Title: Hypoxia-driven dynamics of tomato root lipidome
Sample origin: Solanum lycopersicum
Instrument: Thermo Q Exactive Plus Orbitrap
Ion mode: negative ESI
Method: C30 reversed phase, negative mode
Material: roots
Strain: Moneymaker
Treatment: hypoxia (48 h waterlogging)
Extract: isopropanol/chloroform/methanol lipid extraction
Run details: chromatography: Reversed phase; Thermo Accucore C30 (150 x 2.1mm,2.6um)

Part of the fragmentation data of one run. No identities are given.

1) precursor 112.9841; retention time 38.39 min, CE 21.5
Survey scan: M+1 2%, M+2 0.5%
peak	m/z	rel. int.
1	68.994	1.00
2	112.984	0.11

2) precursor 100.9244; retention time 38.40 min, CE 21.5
peak	m/z	rel. int.
1	70.927	0.07
2	100.924	1.00

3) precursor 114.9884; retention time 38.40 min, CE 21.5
peak	m/z	rel. int.
1	68.994	0.23
2	74.897	0.02
3	81.089	0.03
4	97.930	0.19
5	99.924	1.00

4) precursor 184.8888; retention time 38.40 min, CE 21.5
peak	m/z	rel. int.
1	116.927	0.14
2	140.899	0.64
3	141.090	0.20
4	156.894	1.00
5	184.888	0.17

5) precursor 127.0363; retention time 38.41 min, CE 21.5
peak	m/z	rel. int.
1	82.951	0.30
2	83.049	1.00
3	127.039	0.50

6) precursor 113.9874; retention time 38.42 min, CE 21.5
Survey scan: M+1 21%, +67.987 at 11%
peak	m/z	rel. int.
1	59.048	0.05
2	68.994	1.00
3	69.997	0.82
4	95.053	0.05
5	97.930	0.36
6	113.987	0.25

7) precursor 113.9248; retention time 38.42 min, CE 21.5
peak	m/z	rel. int.
1	59.049	0.02
2	68.994	0.36
3	69.997	0.29
4	70.926	0.06
5	70.931	0.04
6	89.983	0.02
7	97.930	0.10
8	113.925	1.00

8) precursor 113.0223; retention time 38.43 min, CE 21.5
peak	m/z	rel. int.
1	68.994	1.00

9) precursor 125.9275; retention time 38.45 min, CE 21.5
peak	m/z	rel. int.
1	52.646	0.07
2	56.970	0.08
3	58.459	0.07
4	71.039	0.25
5	125.927	1.00

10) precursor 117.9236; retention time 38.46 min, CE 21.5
peak	m/z	rel. int.
1	99.924	0.34
2	100.924	0.08
3	101.922	0.01
4	117.927	1.00

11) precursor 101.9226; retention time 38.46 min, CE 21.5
peak	m/z	rel. int.
1	99.924	0.41
2	101.923	1.00

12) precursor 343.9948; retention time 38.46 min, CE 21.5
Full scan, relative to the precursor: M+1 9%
peak	m/z	rel. int.
1	54.966	0.05
2	69.944	0.08
3	69.947	0.64
4	116.927	0.08
5	149.936	0.06
6	256.015	0.09
7	300.005	0.42
8	343.995	1.00
